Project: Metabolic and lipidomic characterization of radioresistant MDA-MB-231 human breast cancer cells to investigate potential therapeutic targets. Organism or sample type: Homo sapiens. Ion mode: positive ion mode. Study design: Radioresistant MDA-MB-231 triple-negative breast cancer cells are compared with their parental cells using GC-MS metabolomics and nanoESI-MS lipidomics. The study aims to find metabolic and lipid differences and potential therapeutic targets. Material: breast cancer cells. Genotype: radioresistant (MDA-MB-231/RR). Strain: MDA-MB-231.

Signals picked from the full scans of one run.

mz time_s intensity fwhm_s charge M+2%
622.9 105 2.3e4 8 - -
793.7 105 2.1e4 3 - -
944.2 105 2.0e4 7 - -
577.9 105 3.6e4 6 - -
626.0 105 3.4e4 3 - -
768.3 105 2.7e4 1 - -
895.6 105 2.6e4 1 - -
825.9 105 2.5e4 13 - -
783.6 105 2.5e4 8 - -
823.0 105 2.4e4 4 1 -
810.1 105 2.2e4 3 - -
756.4 105 2.0e4 4 - -
790.3 105 3.4e4 3 - -
504.7 105 2.6e4 2 - -
600.3 105 2.3e4 3 - -
780.3 105 2.3e4 9 - -
685.0 105 2.2e4 6 - -
1041.2 105 2.2e4 1 1 -
744.3 105 2.1e4 2 - -
693.1 105 2.0e4 5 1 -
985.5 105 2.9e4 5 1 -
598.6 105 2.3e4 8 - -
597.9 105 2.3e4 1 - -
581.0 105 2.2e4 3 - -
768.7 105 2.1e4 1 - -
752.5 105 2.0e4 3 1 -
746.6 106 3.3e4 6 - -
598.8 106 3.1e4 3 - -
565.3 106 2.5e4 4 - -
1015.3 106 2.3e4 9 - -
812.4 106 2.3e4 7 - -
791.0 106 2.9e4 10 - -
623.0 106 2.8e4 2 - -
564.8 106 2.4e4 4 - -
1040.3 106 2.2e4 2 - -
705.5 106 2.1e4 5 - -
811.5 106 2.1e4 6 - -
609.5 106 4.3e4 7 - -
720.0 106 2.4e4 2 - -
730.7 106 2.2e4 5 - -
